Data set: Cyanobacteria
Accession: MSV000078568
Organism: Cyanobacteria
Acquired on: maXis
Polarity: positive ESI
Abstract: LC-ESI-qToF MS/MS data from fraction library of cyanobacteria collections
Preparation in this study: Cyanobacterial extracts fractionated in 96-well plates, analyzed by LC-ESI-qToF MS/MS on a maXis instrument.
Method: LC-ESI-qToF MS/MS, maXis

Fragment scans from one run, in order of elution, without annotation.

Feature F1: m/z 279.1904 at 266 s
M/Z	Relative
90.070	0.09
107.086	0.22
121.103	0.09
128.957	0.08
135.117	0.25
147.118	0.14
165.132	0.08
167.108	0.11
169.102	0.08
174.131	0.09
191.141	0.09
203.105	0.08
215.087	0.08
221.154	0.15
223.114	0.15
235.961	0.08
237.158	0.09
240.072	0.08
258.079	0.21
259.214	0.13
277.214	0.97
279.193	1.00

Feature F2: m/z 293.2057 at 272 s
M/Z	Relative
109.105	0.11
125.998	0.10
137.068	0.11
158.969	0.09
160.133	0.24
182.081	0.10
205.118	0.11
209.024	0.09
217.164	0.10
221.163	0.09
226.948	0.11
234.070	0.10
249.152	0.09
253.015	0.09
254.099	0.12
273.220	0.21
276.232	0.09
277.174	0.19
277.217	0.10
291.151	0.19
291.195	0.14
293.209	1.00

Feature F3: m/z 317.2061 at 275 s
M/Z	Relative
68.957	0.04
123.038	0.04
125.095	0.04
134.961	0.05
140.147	0.04
149.092	0.04
151.868	0.04
171.005	0.03
171.088	0.04
223.132	0.04
225.183	0.04
231.016	0.04
251.065	0.04
266.765	0.06
297.241	0.04
299.202	0.20
305.168	0.05
315.107	0.03
315.192	0.09
315.225	0.19
317.209	1.00

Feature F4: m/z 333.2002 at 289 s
M/Z	Relative
135.125	0.04
157.906	0.04
169.120	0.03
179.096	0.04
198.034	0.03
203.159	0.03
232.110	0.04
236.163	0.04
246.153	0.03
248.161	0.08
250.117	0.03
250.936	0.05
252.037	0.05
264.912	0.03
275.121	0.03
275.825	0.05
286.972	0.05
290.201	0.05
299.069	0.04
331.193	0.06
331.223	0.03
333.204	1.00

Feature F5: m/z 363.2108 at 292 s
M/Z	Relative
142.093	0.03
143.072	0.02
155.048	0.02
158.966	0.02
183.083	0.02
201.093	0.03
205.172	0.03
217.197	0.02
226.960	0.02
231.252	0.02
247.070	0.02
274.102	0.02
285.094	0.02
292.923	0.02
307.941	0.02
323.128	0.02
324.187	0.02
333.386	0.02
333.942	0.02
361.165	0.04
361.233	0.29
363.214	1.00

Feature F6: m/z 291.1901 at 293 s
M/Z	Relative
108.066	0.08
120.099	0.10
121.100	0.11
133.103	0.09
142.124	0.10
145.897	0.09
146.123	0.11
160.134	0.41
183.113	0.09
191.091	0.09
211.060	0.10
214.084	0.08
219.172	0.19
232.920	0.10
247.010	0.09
247.214	0.08
273.220	0.10
288.197	0.09
289.120	0.11
289.175	0.14
289.209	0.11
291.193	1.00

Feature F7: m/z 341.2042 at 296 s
M/Z	Relative
109.067	0.07
137.059	0.27
149.029	0.07
153.095	0.08
157.100	0.12
175.105	0.07
185.001	0.09
199.168	0.07
205.158	0.07
221.205	0.08
231.176	0.07
243.175	0.09
249.185	0.10
262.727	0.07
277.180	1.00
278.179	0.10
285.104	0.08
285.276	0.07
293.209	0.07
295.191	0.07
323.200	0.09
341.207	0.38

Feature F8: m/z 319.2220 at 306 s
M/Z	Relative
143.000	0.01
143.081	0.01
145.100	0.01
162.978	0.01
178.965	0.01
227.137	0.01
227.935	0.01
229.051	0.01
248.885	0.01
249.149	0.01
258.281	0.01
264.135	0.01
269.117	0.01
273.181	0.01
293.110	0.01
301.211	0.01
302.209	0.01
306.187	0.01
316.200	0.01
317.179	0.02
317.206	0.02
319.224	1.00

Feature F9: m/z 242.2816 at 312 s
M/Z	Relative
81.951	0.05
98.974	0.04
101.006	0.04
105.050	0.06
109.026	0.05
111.116	0.04
113.135	0.07
131.974	0.04
159.089	0.06
161.129	0.04
162.116	0.05
162.973	0.07
163.001	0.04
163.077	0.07
173.135	0.05
175.086	0.05
179.037	0.05
202.952	0.05
210.110	0.05
235.093	0.04
240.205	0.05
242.284	1.00

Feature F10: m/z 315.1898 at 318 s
M/Z	Relative
107.969	0.02
149.065	0.02
159.115	0.02
163.149	0.02
174.142	0.02
187.140	0.02
194.122	0.02
194.888	0.02
215.128	0.02
235.058	0.02
237.165	0.02
239.173	0.02
247.086	0.02
255.987	0.02
275.125	0.02
277.189	0.02
279.111	0.02
294.127	0.02
299.255	0.02
311.279	0.02
313.212	0.07
315.194	1.00

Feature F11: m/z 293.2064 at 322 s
M/Z	Relative
93.071	0.04
121.098	0.06
133.110	0.04
137.092	0.04
139.110	0.06
140.114	0.04
140.142	0.04
147.116	0.07
160.133	0.19
181.198	0.05
193.036	0.05
211.061	0.05
215.175	0.04
227.134	0.04
233.163	0.04
243.208	0.05
273.210	0.04
275.198	0.09
275.228	0.04
291.120	0.08
291.190	0.13
293.208	1.00

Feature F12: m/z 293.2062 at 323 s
M/Z	Relative
105.066	0.04
134.166	0.05
141.129	0.04
142.133	0.04
149.021	0.04
151.106	0.05
160.134	0.19
173.090	0.05
179.141	0.05
219.960	0.06
221.157	0.04
226.951	0.04
229.998	0.05
250.155	0.05
254.067	0.05
268.269	0.05
271.030	0.05
273.217	0.06
274.182	0.05
275.199	0.12
276.136	0.05
293.209	1.00

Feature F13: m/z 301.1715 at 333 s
M/Z	Relative
106.074	0.08
118.875	0.05
123.121	0.08
157.097	0.05
162.973	0.07
179.101	0.06
202.133	0.07
207.140	0.05
211.147	0.06
239.188	0.05
239.222	0.06
253.246	0.05
258.255	0.05
258.283	0.08
267.090	0.07
267.210	0.05
276.100	0.05
281.122	0.05
281.159	0.05
290.170	0.05
299.151	0.05
301.174	1.00

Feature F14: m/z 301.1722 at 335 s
M/Z	Relative
114.990	0.05
131.084	0.05
141.070	0.05
142.979	0.04
151.109	0.04
162.971	0.05
172.115	0.04
173.096	0.04
181.126	0.04
199.145	0.04
201.881	0.05
216.130	0.05
239.200	0.04
243.164	0.05
250.183	0.05
252.139	0.05
255.140	0.06
263.133	0.05
271.119	0.07
283.177	0.05
299.320	0.05
301.175	1.00

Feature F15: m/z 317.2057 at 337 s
M/Z	Relative
149.129	0.06
185.120	0.06
191.062	0.06
199.137	0.07
207.207	0.07
209.157	0.07
239.205	0.07
251.201	0.06
258.285	0.06
262.127	0.06
263.244	0.11
274.030	0.07
277.693	0.07
279.191	0.16
283.158	0.07
298.189	0.06
299.169	0.06
301.211	0.10
315.154	0.09
315.196	0.19
315.227	0.47
317.209	1.00

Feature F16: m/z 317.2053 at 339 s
M/Z	Relative
109.101	0.08
111.120	0.08
125.130	0.06
133.109	0.06
137.108	0.07
139.154	0.07
163.146	0.14
175.152	0.07
175.197	0.07
189.124	0.07
197.156	0.08
199.169	0.07
219.210	0.07
245.225	0.09
246.226	0.10
263.240	0.13
264.243	0.18
281.139	0.07
312.125	0.07
315.194	0.18
315.225	0.19
317.209	1.00

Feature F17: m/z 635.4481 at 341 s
M/Z	Relative
137.136	0.06
318.207	0.08
319.192	0.54
320.200	0.12
321.199	0.07
333.177	0.09
334.171	0.06
335.221	0.10
337.205	1.00
338.208	0.35
339.193	0.32
339.248	0.41
340.195	0.12
340.253	0.08
341.196	0.08
343.222	0.11
355.214	0.38
356.220	0.15
365.271	0.07
391.215	0.06
633.393	0.09
635.453	0.45

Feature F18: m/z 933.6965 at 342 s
M/Z	Relative
319.195	0.05
333.174	0.06
337.205	0.80
338.209	0.20
339.193	0.09
343.222	0.28
355.216	0.70
356.219	0.14
357.218	0.07
635.457	1.00
636.458	0.34
637.461	0.08
641.475	0.06

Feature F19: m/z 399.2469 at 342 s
M/Z	Relative
125.000	0.05
199.073	0.32
200.074	0.05
201.078	0.05
299.111	0.05
299.161	0.32
300.168	0.04
321.240	1.00
322.243	0.32
323.247	0.04
337.205	0.04
397.255	0.05
399.247	0.14

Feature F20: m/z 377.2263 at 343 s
M/Z	Relative
167.179	0.02
234.112	0.02
263.240	0.01
264.238	0.03
281.039	0.02
318.206	0.02
319.195	0.07
337.205	0.15
338.104	0.02
338.204	0.04
355.213	0.04
357.217	0.02
374.237	0.02
375.230	0.02
377.231	1.00

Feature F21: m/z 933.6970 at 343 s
M/Z	Relative
333.176	0.05
337.205	1.00
338.209	0.17
339.193	0.12
343.221	0.30
351.184	0.04
355.215	0.61
356.218	0.10
635.455	0.84
636.456	0.34
637.458	0.12
641.468	0.07

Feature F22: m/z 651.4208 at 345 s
M/Z	Relative
171.033	0.06
196.020	0.05
252.075	0.07
271.077	0.06
278.097	0.07
301.104	0.06
332.147	0.09
333.150	0.09
334.164	0.10
335.164	0.96
336.166	0.22
337.213	0.07
351.176	0.14
352.165	0.09
352.187	0.09
353.177	1.00
354.179	0.24
355.182	0.15
357.185	0.06
361.241	0.08
649.397	0.06
651.421	0.24

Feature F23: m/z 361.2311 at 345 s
M/Z	Relative
135.111	0.06
137.135	0.04
158.999	0.04
203.047	0.05
205.049	0.05
221.091	0.04
227.099	0.04
229.087	0.05
249.051	0.06
263.232	0.04
264.232	0.04
273.128	0.05
305.164	0.04
317.208	0.05
321.225	0.04
324.219	0.04
325.212	0.08
341.225	0.06
343.168	0.08
343.220	0.07
345.222	0.06
361.235	1.00

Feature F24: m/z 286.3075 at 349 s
M/Z	Relative
109.033	0.08
112.085	0.07
123.115	0.11
135.118	0.07
151.153	0.07
156.980	0.07
159.115	0.08
161.131	0.08
197.117	0.07
207.216	0.10
209.218	0.08
217.186	0.08
220.117	0.08
225.159	0.08
235.200	0.07
264.919	0.07
267.169	0.07
268.270	0.08
269.235	0.08
282.145	0.08
284.212	0.09
286.311	1.00

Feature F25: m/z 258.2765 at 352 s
M/Z	Relative
103.075	0.05
111.974	0.05
113.099	0.05
120.089	0.04
133.090	0.06
173.132	0.05
176.937	0.04
193.947	0.05
203.894	0.05
204.221	0.05
211.119	0.05
211.210	0.05
215.143	0.05
216.081	0.06
221.228	0.04
224.118	0.05
226.957	0.05
237.220	0.05
237.962	0.04
254.921	0.05
256.301	0.26
258.280	1.00

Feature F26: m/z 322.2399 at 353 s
M/Z	Relative
95.085	0.16
101.060	0.18
119.085	0.16
139.075	0.19
140.114	0.15
165.130	0.15
188.031	0.19
189.042	0.16
199.179	0.14
201.167	0.20
203.108	0.15
221.195	0.16
245.227	0.15
247.161	0.14
257.093	0.15
263.245	0.18
264.242	0.14
302.247	0.18
303.178	0.19
320.154	0.15
320.254	0.64
322.244	1.00

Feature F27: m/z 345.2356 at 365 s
M/Z	Relative
133.092	0.12
170.123	0.11
173.129	0.12
180.983	0.10
187.115	0.11
204.189	0.10
206.248	0.14
217.064	0.10
226.055	0.12
259.927	0.12
271.164	0.12
287.167	0.13
289.130	0.11
291.150	0.11
300.964	0.12
309.689	0.12
327.226	0.20
327.261	0.12
336.192	0.11
342.268	0.11
343.221	0.72
345.238	1.00

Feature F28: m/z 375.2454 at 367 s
M/Z	Relative
157.062	0.09
167.043	0.11
179.184	0.12
210.128	0.07
223.061	0.09
233.151	0.08
235.207	0.08
262.937	0.08
283.267	0.08
292.923	0.07
294.113	0.09
301.152	0.08
313.882	0.07
315.156	0.07
319.215	0.08
322.137	0.10
337.044	0.08
337.207	0.08
372.222	0.09
372.357	0.07
373.233	0.31
375.250	1.00

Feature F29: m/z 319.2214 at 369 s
M/Z	Relative
149.993	0.02
158.059	0.02
167.113	0.01
170.167	0.02
208.944	0.01
212.970	0.01
220.864	0.01
258.127	0.01
258.280	0.02
276.950	0.01
279.117	0.01
281.195	0.01
281.252	0.02
296.164	0.01
297.141	0.01
299.058	0.01
301.213	0.02
310.219	0.02
317.073	0.01
317.128	0.02
317.210	0.03
319.224	1.00

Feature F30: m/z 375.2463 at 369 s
M/Z	Relative
101.006	0.04
111.112	0.05
121.065	0.04
121.103	0.03
174.894	0.04
198.929	0.04
204.045	0.04
241.128	0.04
260.072	0.04
291.236	0.03
302.243	0.04
314.187	0.05
320.781	0.04
324.151	0.04
331.223	0.04
337.088	0.04
341.218	0.04
343.221	0.07
355.226	0.04
357.251	0.04
373.236	0.20
375.250	1.00

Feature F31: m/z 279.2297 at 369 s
M/Z	Relative
107.087	0.09
111.109	0.09
115.112	0.08
121.108	0.09
139.114	0.10
145.026	0.09
147.116	0.14
149.023	1.00
150.028	0.21
151.028	0.09
153.166	0.09
161.028	0.09
173.129	0.09
175.149	0.11
193.160	0.10
205.081	0.14
217.197	0.09
245.225	0.13
261.222	0.27
263.234	0.14
277.215	0.09
279.229	0.43

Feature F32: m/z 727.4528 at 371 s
M/Z	Relative
133.987	0.05
193.080	0.05
197.064	0.05
206.111	0.06
227.127	0.05
230.110	0.05
239.068	0.05
273.187	0.04
279.024	0.05
291.188	0.05
305.175	0.05
313.075	0.04
356.920	0.05
373.121	0.06
375.249	0.14
376.251	0.05
376.285	0.05
415.211	0.04
428.273	0.05
435.311	0.07
647.163	0.05
727.458	1.00

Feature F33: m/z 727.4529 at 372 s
M/Z	Relative
203.099	0.05
227.130	0.05
239.216	0.05
248.216	0.05
279.050	0.05
301.137	0.06
303.206	0.06
315.177	0.07
355.230	0.05
357.128	0.05
361.957	0.05
375.248	0.23
376.248	0.15
428.219	0.06
555.136	0.06
579.151	0.06
641.388	0.05
649.189	0.06
666.093	0.05
685.415	0.06
712.406	0.05
727.459	1.00

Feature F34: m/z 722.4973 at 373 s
M/Z	Relative
147.080	0.88
153.121	0.65
166.922	0.62
233.056	0.64
247.212	0.65
258.150	0.58
315.185	1.00
380.958	0.64
399.864	0.83
403.238	0.58
430.248	0.57
441.299	0.60
447.281	0.58
448.279	0.76
453.180	0.71
469.263	0.75
473.199	0.57
500.270	0.60
544.357	0.58
579.333	0.57
625.421	0.60
706.465	0.85

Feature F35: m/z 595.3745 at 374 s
M/Z	Relative
111.047	0.11
119.085	0.11
137.096	0.10
153.089	0.09
155.061	0.09
155.083	0.11
218.113	0.09
263.133	0.11
301.142	0.51
317.046	0.10
317.109	0.26
319.224	0.72
320.227	0.21
325.213	0.11
341.202	0.09
392.866	0.09
398.651	0.09
512.163	0.09
567.272	0.11
593.376	0.10
593.410	0.09
595.382	1.00

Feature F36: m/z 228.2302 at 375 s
M/Z	Relative
113.029	0.05
121.068	0.08
143.959	0.05
145.928	0.05
163.032	0.07
167.960	0.06
169.957	0.06
185.028	0.05
186.185	0.06
186.960	0.05
189.020	0.05
204.967	0.05
207.104	0.07
210.079	0.06
219.989	0.05
228.233	1.00

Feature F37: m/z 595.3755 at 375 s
M/Z	Relative
119.092	0.07
139.046	0.07
177.093	0.08
197.122	0.09
201.105	0.08
277.182	0.07
291.202	0.07
307.196	0.15
315.220	0.07
317.115	0.29
318.096	0.08
319.122	0.07
319.226	0.17
321.213	0.08
321.238	0.08
323.183	0.09
409.968	0.07
478.213	0.08
509.269	0.16
563.444	0.08
593.389	0.09
595.382	1.00

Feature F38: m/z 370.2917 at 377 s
M/Z	Relative
78.979	0.06
121.063	0.23
125.100	0.05
147.085	0.05
165.093	0.08
166.093	0.06
171.101	0.05
209.127	0.07
211.133	0.06
214.047	0.06
227.128	1.00
228.130	0.11
247.205	0.06
274.188	0.05
283.269	0.05
298.254	0.05
301.138	0.05
348.210	0.06
349.191	0.08
353.280	0.05
364.097	0.06
368.214	0.08

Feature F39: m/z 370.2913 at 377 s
M/Z	Relative
103.052	0.06
121.065	0.14
127.149	0.06
133.091	0.06
139.077	0.06
165.095	0.12
166.095	0.05
196.076	0.05
209.120	0.06
219.915	0.06
227.092	0.06
227.129	1.00
228.133	0.20
249.224	0.07
265.081	0.05
274.185	0.05
293.199	0.05
305.205	0.06
353.266	0.10
356.285	0.06
368.217	0.06
368.259	0.05

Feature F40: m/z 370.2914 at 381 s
M/Z	Relative
91.052	0.04
121.067	0.04
127.147	0.04
133.084	0.05
133.103	0.04
137.061	0.08
165.090	0.15
168.931	0.04
209.124	0.07
227.128	1.00
228.131	0.16
239.031	0.04
255.032	0.04
305.208	0.06
306.219	0.06
323.861	0.04
368.125	0.04

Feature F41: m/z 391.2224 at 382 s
M/Z	Relative
109.112	0.93
168.038	0.90
179.045	1.00
222.117	0.71
233.154	0.60
259.190	0.66
264.041	0.83
291.198	0.67
304.952	0.67
313.135	0.64
327.172	0.71
328.240	0.62
367.156	0.74
389.100	0.76
389.181	0.84
389.255	0.91

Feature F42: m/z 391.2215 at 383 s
M/Z	Relative
119.085	0.04
147.121	0.05
149.018	0.04
163.111	0.04
168.988	0.05
201.076	0.05
220.048	0.04
252.952	0.05
253.145	0.05
261.181	0.05
264.155	0.04
273.125	0.08
302.992	0.06
313.047	0.05
327.154	0.04
327.237	0.04
329.227	0.05
339.196	0.05
364.887	0.04
383.180	0.04
389.259	0.07
391.225	1.00

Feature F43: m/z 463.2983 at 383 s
M/Z	Relative
131.091	0.06
156.073	0.08
171.101	0.06
179.149	0.07
205.112	0.06
230.095	0.07
253.043	0.06
277.179	0.06
304.994	0.06
337.157	0.06
353.668	0.05
375.262	0.05
377.193	0.10
378.186	0.06
395.292	0.06
403.366	0.05
440.154	0.07
460.202	0.05
461.288	0.06
461.336	0.05
461.372	0.10
463.302	1.00

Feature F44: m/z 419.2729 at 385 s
M/Z	Relative
84.012	0.04
146.109	0.05
149.141	0.06
155.068	0.04
183.019	0.05
203.136	0.05
218.163	0.06
226.963	0.05
227.129	0.05
239.136	0.05
260.060	0.06
274.175	0.06
277.222	0.05
287.080	0.05
336.175	0.08
345.238	0.04
359.207	0.07
371.224	0.05
380.209	0.05
403.262	0.05
417.266	0.04
419.277	1.00

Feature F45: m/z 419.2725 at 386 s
M/Z	Relative
121.063	0.04
127.037	0.04
143.020	0.03
146.051	0.05
184.035	0.03
227.128	0.11
253.164	0.04
259.136	0.05
266.167	0.03
293.139	0.05
317.106	0.03
323.106	0.04
338.218	0.04
358.269	0.05
363.307	0.04
371.301	0.04
381.289	0.04
391.212	0.04
394.225	0.04
417.054	0.03
419.275	1.00

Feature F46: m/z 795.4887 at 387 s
M/Z	Relative
151.077	0.07
166.047	0.05
181.120	0.05
219.134	0.04
220.905	0.05
227.110	0.05
265.181	0.05
305.230	0.05
331.731	0.05
335.136	0.05
355.178	0.04
369.241	0.05
375.096	0.05
375.249	1.00
376.252	0.36
377.253	0.05
394.901	0.06
437.212	0.05
443.230	0.13
446.894	0.05
518.974	0.06
735.415	0.04

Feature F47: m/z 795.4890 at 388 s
M/Z	Relative
245.159	0.04
307.194	0.04
313.142	0.04
315.224	0.04
375.250	1.00
375.308	0.04
376.251	0.37
377.026	0.05
377.258	0.10
443.238	0.06
445.361	0.05
480.191	0.04
623.839	0.05

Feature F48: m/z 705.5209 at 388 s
M/Z	Relative
121.066	0.09
165.089	0.18
166.090	0.05
227.032	0.04
227.128	1.00
228.132	0.21
229.130	0.06
353.271	0.14
354.272	0.10
375.247	0.08
407.187	0.04
441.968	0.05

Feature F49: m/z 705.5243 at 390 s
M/Z	Relative
121.063	0.13
158.964	0.09
165.091	0.22
166.093	0.07
183.100	0.08
226.954	0.12
227.127	1.00
228.138	0.18
251.081	0.08
257.118	0.08
287.117	0.08
291.212	0.07
291.243	0.08
300.989	0.07
303.089	0.08
345.911	0.08
353.267	0.26
375.247	0.22
376.262	0.10
431.207	0.08
503.093	0.08
644.165	0.09

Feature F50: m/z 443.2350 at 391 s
M/Z	Relative
137.099	0.10
143.089	0.10
147.116	0.08
157.107	0.11
161.129	0.14
196.104	0.09
198.141	0.10
218.107	0.09
245.113	0.09
253.145	0.08
271.240	0.09
310.044	0.09
319.215	0.10
348.099	0.08
350.233	0.10
359.867	0.08
375.250	1.00
376.255	0.19
377.273	0.14
428.356	0.08
441.215	0.13
441.267	0.10

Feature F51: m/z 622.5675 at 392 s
M/Z	Relative
89.057	0.06
135.118	0.05
245.163	0.06
253.219	0.05
266.132	0.05
270.317	1.00
271.321	0.22
329.170	0.05
351.225	0.05
356.199	0.05
417.937	0.06
422.347	0.05
427.076	0.06
486.870	0.05
522.717	0.06
539.263	0.05
619.415	0.11
619.504	0.07
620.420	0.10
620.485	0.06
620.916	0.05
622.570	0.08

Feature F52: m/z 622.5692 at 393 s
M/Z	Relative
257.192	0.04
270.315	1.00
271.319	0.27
622.573	0.11

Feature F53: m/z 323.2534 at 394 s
M/Z	Relative
98.065	0.02
175.146	0.02
186.903	0.02
207.175	0.02
213.185	0.02
220.246	0.02
226.953	0.02
247.240	0.02
265.255	0.03
278.250	0.02
279.110	0.02
279.233	0.02
281.119	0.02
281.252	0.02
283.260	0.03
285.280	0.03
286.803	0.02
302.115	0.02
303.234	0.02
321.163	0.02
321.243	0.02
323.255	1.00

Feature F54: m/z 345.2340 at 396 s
M/Z	Relative
84.091	0.06
102.123	0.10
121.101	0.06
183.118	0.07
209.076	0.06
210.087	0.06
215.032	0.06
218.931	0.06
226.175	0.06
239.139	0.06
249.082	0.06
267.161	0.07
269.218	0.09
270.316	0.18
274.257	0.06
277.172	0.07
283.282	0.06
306.682	0.06
333.251	0.10
343.148	0.07
343.225	0.10
345.237	1.00

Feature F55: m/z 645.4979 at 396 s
M/Z	Relative
133.064	0.09
146.104	0.08
147.118	0.08
163.029	0.06
163.105	0.06
173.093	0.07
177.159	0.08
226.226	0.07
226.954	0.08
345.238	1.00
346.241	0.28
351.191	0.08
375.247	0.36
376.254	0.17
383.183	0.10
425.345	0.07
429.295	0.07
493.264	0.07
507.369	0.08
608.471	0.07
627.505	0.12
642.397	0.10

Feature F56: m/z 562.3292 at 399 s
M/Z	Relative
96.081	0.05
97.116	0.06
135.115	0.06
170.126	0.05
195.102	0.05
215.184	0.06
216.121	0.06
225.095	0.05
237.176	0.05
287.184	0.05
288.927	0.05
289.182	0.05
291.188	0.05
339.188	0.05
365.213	0.05
400.178	0.07
442.292	0.11
443.296	0.08
502.311	0.27
503.330	0.06
504.324	0.08
562.332	1.00

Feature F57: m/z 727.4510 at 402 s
M/Z	Relative
141.081	0.07
151.074	0.06
200.952	0.05
213.042	0.07
249.108	0.06
283.141	0.06
335.215	0.05
375.250	1.00
375.334	0.05
376.252	0.35
377.263	0.17
399.139	0.05
417.183	0.06
419.740	0.06
527.769	0.05
572.240	0.05
594.112	0.05
595.908	0.07
608.739	0.05
724.900	0.05
725.452	0.06
727.459	0.33

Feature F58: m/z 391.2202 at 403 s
M/Z	Relative
121.098	0.09
131.082	0.09
137.133	0.13
149.026	0.28
150.025	0.09
155.031	0.09
166.095	0.12
202.082	0.11
214.921	0.11
234.048	0.09
249.083	0.13
294.174	0.10
309.259	0.09
310.114	0.10
338.211	0.12
342.168	0.10
388.262	0.12
388.317	0.21
389.120	0.10
389.179	0.12
389.264	1.00
391.225	0.76

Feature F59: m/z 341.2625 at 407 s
M/Z	Relative
123.117	0.04
128.949	0.04
140.916	0.04
207.102	0.04
255.122	0.04
261.123	0.03
276.901	0.04
281.123	0.05
301.152	0.04
327.208	0.04
339.186	0.04
339.211	0.04
339.246	0.04
341.265	1.00

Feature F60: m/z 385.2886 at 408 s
M/Z	Relative
121.068	0.12
122.069	0.11
133.088	0.13
135.081	0.14
139.026	0.11
154.039	0.11
227.127	0.62
249.017	0.09
259.085	0.11
307.292	0.11
309.218	0.09
325.214	0.11
357.289	0.12
365.370	0.12
366.333	0.14
382.343	0.10
383.176	0.11
385.293	1.00

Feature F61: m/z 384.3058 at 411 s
M/Z	Relative
121.066	0.10
129.969	0.05
133.088	0.05
139.080	0.05
165.089	0.05
221.152	0.05
227.126	0.73
227.163	0.06
228.130	0.10
229.135	0.05
230.137	0.07
263.117	0.05
271.230	0.05
303.164	0.05
309.204	1.00
310.208	0.17
318.181	0.06
325.281	0.05
355.204	0.05
367.275	0.08
368.281	0.07
384.311	0.05

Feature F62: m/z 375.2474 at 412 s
M/Z	Relative
128.951	0.03
139.117	0.03
172.131	0.03
201.076	0.03
205.035	0.03
222.081	0.02
223.117	0.03
237.090	0.04
242.106	0.03
261.145	0.03
298.202	0.02
304.889	0.03
309.204	0.55
310.207	0.14
313.318	0.02
328.224	0.03
332.188	0.02
341.178	0.04
343.967	0.03
355.185	0.02
373.148	0.03
375.250	1.00

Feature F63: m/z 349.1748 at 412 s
M/Z	Relative
309.204	1.00
310.208	0.13
349.179	0.11
